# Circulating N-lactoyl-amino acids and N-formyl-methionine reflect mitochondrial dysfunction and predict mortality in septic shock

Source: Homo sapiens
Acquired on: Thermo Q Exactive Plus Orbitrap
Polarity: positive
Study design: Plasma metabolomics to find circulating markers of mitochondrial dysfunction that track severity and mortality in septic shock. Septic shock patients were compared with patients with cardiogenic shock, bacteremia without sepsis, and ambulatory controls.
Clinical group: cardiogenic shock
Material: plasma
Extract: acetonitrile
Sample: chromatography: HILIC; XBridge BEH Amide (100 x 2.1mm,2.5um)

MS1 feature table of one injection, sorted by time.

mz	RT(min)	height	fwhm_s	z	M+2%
293.186	2.41	1.1e5	14	-	-
148.097	2.41	1.0e5	9	-	-
147.076	2.41	9.4e4	9	-	-
147.003	2.41	8.3e4	12	-	-
177.112	2.41	6.5e4	14	-	-
509.141	2.41	6.4e4	28	-	-
550.108	2.43	6.9e5	25	-	-
416.315	2.43	6.3e5	35	1	5
493.168	2.43	4.0e5	30	1	-
488.212	2.43	2.6e5	30	1	-
324.018	2.43	2.5e5	33	-	-
129.066	2.43	1.6e5	9	-	-
471.186	2.43	1.3e5	26	-	-
295.154	2.43	1.2e5	31	-	-
167.034	2.43	1.1e5	28	-	-
104.992	2.43	1.0e5	13	-	-
328.186	2.43	1.0e5	16	-	-
112.051	2.43	8.0e4	9	-	-
175.050	2.43	8.0e4	12	-	-
95.024	2.43	7.4e4	11	-	-
128.070	2.43	6.6e4	33	-	-
129.127	2.43	5.0e4	29	-	-
134.081	2.43	4.8e4	6	-	-
273.059	2.45	7.4e4	12	-	-
109.032	2.47	2.3e5	6	-	-
145.097	2.47	1.6e5	11	-	-
167.079	2.56	3.8e5	10	1	-
96.044	2.56	2.0e5	14	-	-
551.111	2.56	1.2e5	21	-	-
283.140	2.56	6.0e4	11	-	-
172.097	2.56	5.9e4	42	-	-
302.232	2.58	3.2e5	24	1	-
323.055	2.58	2.0e5	27	-	-
492.993	2.58	1.2e5	26	1	21
388.305	2.58	1.2e5	27	-	-
330.227	2.58	1.0e5	25	-	-
592.109	2.58	7.0e4	10	1	67
312.217	2.60	7.3e5	22	1	-
102.066	2.60	5.3e5	12	-	-
386.290	2.60	3.7e5	33	1	-
384.274	2.60	2.0e5	32	1	-
336.216	2.60	1.5e5	22	1	-
140.082	2.60	1.0e5	14	-	-
86.060	2.62	7.1e5	15	1	-
87.055	2.62	8.4e4	91	-	-
188.014	2.62	6.5e4	10	-	-
150.058	2.68	4.4e5	12	-	-
113.071	2.68	1.4e5	14	-	-
85.028	2.68	9.6e4	11	-	-
180.088	2.68	8.0e4	14	-	-
199.082	2.68	6.3e4	14	-	-
358.258	2.70	5.3e5	25	1	-
356.243	2.70	1.9e5	37	1	-
293.241	2.70	1.8e5	22	-	-
516.298	2.70	9.5e4	33	1	-
211.119	2.70	7.3e4	11	-	-
477.019	2.72	3.8e5	27	-	-
167.093	2.72	3.2e5	12	1	-
300.217	2.72	2.0e5	24	1	-
267.077	2.72	1.1e5	12	-	-
291.253	2.72	6.1e4	12	-	-
282.120	2.72	5.0e4	12	-	-
142.061	2.74	2.9e5	11	-	-
245.096	2.74	9.9e4	12	-	-
309.121	2.74	7.7e4	26	-	-
252.123	2.74	5.7e4	31	-	-
235.119	2.78	2.7e5	12	1	-
478.022	2.78	7.5e4	27	-	-
146.081	2.78	5.7e4	12	-	-
479.014	2.78	5.4e4	29	-	-
271.165	2.80	4.5e5	31	1	-
293.147	2.80	3.5e5	28	1	-
102.055	2.80	1.8e5	11	-	-
291.219	2.80	8.6e4	22	-	-
512.334	2.80	7.2e4	42	-	-
609.363	2.83	5.5e4	22	-	-
212.103	2.83	5.3e4	11	-	-
167.073	2.85	1.1e5	11	-	-
85.028	2.85	9.0e4	15	-	-
248.168	2.87	9.4e4	22	-	-
189.055	2.87	5.3e4	12	-	-
290.230	2.87	5.1e4	20	-	-
190.050	2.89	9.4e5	23	-	-
647.973	2.89	4.4e5	22	1	-
360.274	2.89	1.9e5	28	1	-
229.097	2.89	1.8e5	28	1	-
305.161	2.89	6.3e4	26	-	-
127.039	2.89	5.4e4	21	-	-
314.171	2.89	4.8e4	12	-	-
269.089	2.91	1.0e6	27	1	-
180.065	2.91	4.0e5	22	1	-
201.102	2.91	2.4e5	27	1	-
452.277	2.91	2.2e5	17	2	-
159.092	2.91	1.1e5	27	-	-
415.303	2.91	8.4e4	37	-	-
135.997	2.91	5.4e4	18	-	-
132.987	2.91	5.4e4	17	-	-
230.140	2.91	5.1e4	54	-	-
474.290	2.93	3.9e5	17	2	-
522.077	2.93	3.7e5	16	1	-
285.063	2.93	3.3e5	27	1	8
174.055	2.93	1.4e5	18	-	-
291.229	2.93	1.3e5	24	-	-
533.324	2.93	1.1e5	35	-	-
143.081	2.93	1.1e5	25	-	-
291.071	2.93	7.6e4	26	-	-
510.305	2.93	6.6e4	17	-	-
488.277	2.93	5.6e4	33	-	-
93.021	2.93	4.9e4	53	-	-
450.321	2.95	6.7e5	37	1	-
137.071	2.95	5.5e5	25	-	-
432.310	2.95	4.8e5	38	1	6
105.033	2.95	4.0e5	22	-	-
479.228	2.95	1.9e5	27	-	-
205.097	2.95	1.5e5	28	-	-
125.071	2.95	1.4e5	31	-	-
81.033	2.95	8.8e4	32	-	-
473.306	2.95	8.7e4	33	-	-
534.311	2.95	8.5e4	16	-	-
430.264	2.95	8.1e4	17	2	-
230.078	2.95	7.6e4	16	-	-
465.776	2.95	6.0e4	13	-	-
385.206	2.95	5.7e4	12	-	-
315.134	2.95	5.3e4	27	-	-
409.146	2.95	5.0e4	15	-	-
526.070	2.95	4.9e4	28	-	-
402.233	2.97	2.6e5	15	1	-
446.259	2.97	2.1e5	15	1	-
166.072	2.97	1.4e5	11	-	-
197.084	2.97	6.8e4	10	-	-
487.789	2.97	6.5e4	16	-	-
208.097	2.97	5.9e4	21	-	-
188.054	2.97	5.2e4	9	-	-
281.147	2.97	5.0e4	11	-	-
162.058	2.99	1.8e5	23	-	-
195.076	2.99	1.3e5	19	-	-
215.070	2.99	4.9e4	6	-	-
496.303	3.01	8.0e5	18	2	-
286.103	3.01	7.8e5	12	1	-
321.059	3.01	7.2e5	11	1	-
283.103	3.01	7.1e5	11	1	-
324.059	3.01	6.6e5	11	1	-
112.050	3.01	3.8e5	11	-	-
414.300	3.01	3.1e5	40	-	-
472.303	3.01	3.1e5	33	-	-
341.156	3.01	3.0e5	10	1	-
319.136	3.01	2.2e5	13	1	-
358.207	3.01	1.8e5	13	1	-
341.180	3.01	1.4e5	12	-	-
490.285	3.01	1.4e5	15	-	-
524.073	3.01	1.3e5	33	-	-
359.124	3.01	9.8e4	30	-	-
467.347	3.01	8.0e4	26	-	-
363.162	3.01	8.0e4	12	-	-
529.028	3.01	7.5e4	31	-	-
587.181	3.01	7.1e4	10	-	-
590.180	3.01	6.3e4	9	-	-
430.295	3.01	6.2e4	15	-	-
331.015	3.01	5.9e4	32	-	-
424.211	3.01	5.6e4	18	-	-
187.108	3.01	4.9e4	11	-	-
386.124	3.01	4.8e4	27	-	-
138.074	3.01	4.8e4	22	-	-
136.062	3.03	5.1e5	12	1	-
246.108	3.03	3.9e5	10	-	-
297.154	3.03	2.4e5	12	-	-
120.044	3.03	1.6e5	18	-	-
541.834	3.03	1.4e5	18	-	-
74.710	3.03	1.2e5	6	-	-
509.803	3.03	1.1e5	20	-	-
72.320	3.03	1.0e5	5	-	-
199.001	3.03	6.5e4	24	-	-
494.284	3.03	5.1e4	20	-	-
295.105	3.05	8.9e4	9	-	-
145.076	3.05	7.7e4	15	-	-
122.096	3.05	5.4e4	58	-	-
346.112	3.05	4.9e4	10	-	-
279.131	3.07	5.3e5	9	1	-
74.766	3.07	1.4e5	7	-	-
407.131	3.07	5.8e4	17	-	-
107.967	3.07	5.2e4	36	-	-
305.197	3.09	9.6e5	10	1	-
257.149	3.09	7.1e5	11	1	-
269.126	3.09	5.9e5	7	1	-
285.100	3.09	2.1e5	7	-	-
415.133	3.09	1.7e5	27	-	-
575.842	3.09	1.7e5	12	2	-
441.124	3.09	1.6e5	5	-	-
77.212	3.09	1.5e5	5	-	-
564.820	3.09	1.1e5	13	2	-
424.932	3.09	8.3e4	10	-	-
173.004	3.09	7.9e4	17	-	-
526.264	3.09	7.3e4	37	-	-
308.183	3.09	6.4e4	9	-	-
227.029	3.09	5.5e4	7	-	-
128.107	3.09	5.1e4	55	-	-
218.048	3.09	5.1e4	11	-	-
295.066	3.11	7.3e5	5	-	-
224.029	3.11	3.3e5	17	-	-
181.009	3.11	2.5e5	5	-	-
200.054	3.11	2.4e5	5	-	-
553.829	3.11	2.0e5	11	-	-
104.992	3.11	1.7e5	11	-	-
174.102	3.11	1.6e5	7	-	-
75.055	3.11	1.4e5	26	-	-
100.112	3.11	1.4e5	98	-	-
660.859	3.11	1.2e5	9	2	-
616.833	3.11	1.0e5	10	2	-
682.872	3.11	9.8e4	7	2	-
532.318	3.11	9.0e4	13	-	-
160.025	3.11	8.7e4	6	-	-
138.054	3.11	8.5e4	4	-	-
594.820	3.11	7.8e4	12	2	-
126.066	3.11	6.3e4	9	-	-
431.107	3.11	4.8e4	28	-	-
586.833	3.13	1.8e5	13	2	-
181.060	3.13	1.6e5	12	-	-
275.110	3.13	1.4e5	13	-	-
638.846	3.13	1.2e5	7	2	-
704.885	3.13	1.2e5	6	-	-
191.053	3.13	1.1e5	22	-	-
226.068	3.13	8.1e4	6	-	-
726.898	3.13	7.8e4	5	-	-
686.409	3.13	7.7e4	6	-	-
542.807	3.13	7.5e4	19	-	-
402.284	3.13	5.7e4	11	-	-
454.283	3.15	6.8e5	14	3	-
72.264	3.15	5.0e5	11	-	-
74.710	3.15	4.7e5	13	-	-
138.043	3.15	3.7e5	6	-	-
652.872	3.15	3.4e5	15	2	-
74.766	3.15	3.2e5	12	-	-
674.885	3.15	3.1e5	8	2	-
630.859	3.15	2.8e5	10	2	-
72.320	3.15	2.8e5	13	-	-
608.846	3.15	2.6e5	12	2	-
146.060	3.15	2.4e5	12	-	-
118.065	3.15	2.2e5	22	-	-
248.141	3.15	2.2e5	11	-	-
696.426	3.15	2.0e5	21	-	-
463.617	3.15	1.8e5	18	-	-
79.658	3.15	1.8e5	7	-	-
641.884	3.15	1.7e5	7	-	-
274.201	3.15	1.6e5	13	-	-
186.076	3.15	1.2e5	7	-	-
72.376	3.15	1.1e5	13	-	-
74.822	3.15	1.1e5	14	-	-
273.084	3.15	1.1e5	5	-	-
253.128	3.15	8.9e4	6	-	-
490.207	3.15	5.8e4	7	-	-
110.035	3.15	5.5e4	5	-	-
257.113	3.17	4.3e5	9	-	-
113.034	3.17	4.2e5	12	-	-
80.948	3.17	4.0e5	7	-	-
396.162	3.17	3.5e5	5	-	-
696.898	3.17	3.2e5	15	2	-
138.055	3.17	3.0e5	8	-	-
439.608	3.17	2.7e5	23	3	-
77.212	3.17	2.6e5	9	-	-
82.945	3.17	1.5e5	6	-	-
251.102	3.17	1.4e5	5	-	-
191.106	3.17	1.2e5	16	-	-
554.331	3.17	1.2e5	4	-	-
96.922	3.17	1.1e5	5	-	-
457.314	3.17	5.9e4	6	-	-
360.202	3.19	9.5e5	6	1	-
332.242	3.19	7.6e5	15	-	-
158.117	3.19	3.2e5	5	-	-
177.074	3.19	1.8e5	9	-	-
600.345	3.19	1.6e5	9	-	-
514.322	3.19	1.2e5	6	-	-
170.060	3.19	8.7e4	11	-	-
114.105	3.21	7.8e5	10	-	-
152.022	3.21	7.4e5	10	-	-
114.025	3.21	6.6e5	5	-	-
597.856	3.21	2.1e5	20	2	-
307.065	3.23	7.4e5	7	-	-
370.171	3.23	4.5e5	8	-	-
720.924	3.23	2.1e5	8	-	-
420.124	3.23	2.1e5	5	-	-
489.936	3.23	1.6e5	14	-	-
385.149	3.23	1.3e5	20	-	-
256.300	3.23	1.3e5	110	-	-
172.119	3.25	8.7e5	12	-	-
651.899	3.25	8.3e5	14	-	-
513.988	3.25	6.8e5	19	-	-
786.463	3.25	6.2e5	9	1	-
100.075	3.25	5.7e5	13	-	-
742.436	3.25	5.6e5	8	2	-
720.424	3.25	5.0e5	7	-	-
764.450	3.25	4.9e5	9	2	-
371.167	3.25	4.6e5	9	-	-
86.071	3.25	4.5e5	10	-	-
808.476	3.25	4.5e5	10	2	-
77.156	3.25	4.3e5	18	-	-
79.602	3.25	4.1e5	9	-	-
492.634	3.25	4.0e5	16	-	-
72.264	3.25	3.9e5	7	-	-
698.410	3.25	3.6e5	8	2	-
786.964	3.25	2.9e5	9	2	-
454.952	3.25	2.8e5	15	-	-
77.212	3.25	2.7e5	9	-	-
194.006	3.25	2.7e5	8	-	-
676.397	3.25	2.5e5	9	-	-
309.062	3.25	2.5e5	7	-	-
652.400	3.25	2.1e5	24	-	-
642.382	3.25	2.0e5	6	-	-
84.494	3.25	1.9e5	10	-	-
719.413	3.25	1.8e5	15	-	-
209.981	3.25	1.7e5	7	-	-
258.108	3.25	1.6e5	13	-	-
86.069	3.25	1.4e5	13	-	-
493.302	3.25	1.4e5	19	-	-
209.117	3.25	1.3e5	27	-	-
619.866	3.25	1.1e5	20	-	-
830.488	3.27	4.1e5	6	2	-
99.043	3.27	3.6e5	12	-	-
507.644	3.27	3.5e5	12	3	-
155.092	3.27	2.5e5	13	-	-
707.919	3.27	2.4e5	14	-	-
302.196	3.27	1.9e5	10	-	-
551.336	3.27	1.3e5	18	-	-
333.246	3.27	1.1e5	14	-	-
227.137	3.29	1.0e6	10	-	-
852.503	3.29	4.0e5	5	2	-
685.904	3.29	1.8e5	16	-	-
875.017	3.29	1.6e5	7	-	-
663.893	3.29	1.6e5	19	-	-
77.155	3.29	1.5e5	12	-	-
730.435	3.29	1.1e5	18	-	-
785.452	3.29	1.0e5	16	-	-
82.159	3.29	8.2e4	12	-	-
112.050	3.31	7.1e5	13	-	-
79.602	3.31	3.3e5	7	-	-
370.208	3.31	3.2e5	15	-	-
82.048	3.31	3.2e5	12	-	-
79.658	3.31	3.0e5	12	-	-
74.710	3.31	2.8e5	7	-	-
718.911	3.31	2.7e5	18	-	-
463.283	3.31	2.6e5	16	-	-
82.104	3.31	2.0e5	9	-	-
536.661	3.31	1.9e5	10	-	-
71.048	3.31	1.6e5	10	-	-
82.047	3.31	1.4e5	10	-	-
77.268	3.31	1.1e5	18	-	-
92.037	3.31	1.1e5	55	-	-
72.044	3.31	9.3e4	15	-	-
507.309	3.33	5.4e5	7	-	-
330.227	3.33	4.9e5	11	-	-
477.958	3.33	4.1e5	15	3	-
492.968	3.33	3.3e5	16	-	-
279.131	3.33	2.7e5	7	-	-
521.984	3.33	2.7e5	20	3	-
740.925	3.33	2.5e5	12	2	-
84.549	3.33	2.1e5	9	-	-
425.188	3.33	2.1e5	6	-	-
828.003	3.33	2.0e5	17	-	-
762.937	3.33	1.7e5	14	2	-
501.634	3.33	1.7e5	14	-	-
86.939	3.33	1.6e5	9	-	-
102.066	3.33	1.6e5	20	-	-
566.010	3.33	1.5e5	12	-	-
114.081	3.35	8.3e5	14	-	-
356.192	3.35	3.1e5	8	-	-
136.021	3.35	2.3e5	131	-	-
697.401	3.35	9.7e4	7	-	-
358.208	3.37	1.2e5	7	-	-
848.512	3.39	9.6e5	17	2	-
827.502	3.39	6.7e5	18	-	-
284.185	3.39	1.9e5	16	-	-
272.185	3.39	1.2e5	15	-	-
526.316	3.39	5.4e4	7	-	-
870.526	3.40	5.0e5	20	2	-
180.088	3.40	4.6e5	8	-	-
115.073	3.40	3.7e5	5	-	-
328.211	3.40	1.7e5	11	-	-
514.322	3.40	1.7e5	11	-	-
914.552	3.40	1.6e5	23	-	-
269.074	3.40	8.0e4	6	-	-
105.034	3.40	7.8e4	7	-	-
312.130	3.42	1.1e6	10	1	-
142.086	3.42	3.9e5	10	-	-
229.082	3.42	3.6e5	8	-	-
572.689	3.42	3.2e5	18	-	-
893.040	3.42	3.0e5	19	-	-
278.069	3.42	2.2e5	10	-	-
156.077	3.42	1.8e5	8	-	-
133.049	3.42	1.7e5	7	-	-
157.061	3.42	1.7e5	8	-	-
97.028	3.42	1.3e5	6	-	-
573.024	3.42	1.1e5	13	-	-
251.102	3.42	9.3e4	7	-	-
167.045	3.42	8.0e4	7	-	-
501.202	3.42	7.5e4	8	-	-
572.355	3.45	8.3e5	18	-	-
114.063	3.45	7.0e5	7	-	-
615.712	3.45	6.5e5	19	3	-
850.017	3.45	1.7e5	13	-	-
211.071	3.45	1.6e5	8	-	-
175.053	3.45	8.1e4	7	-	-
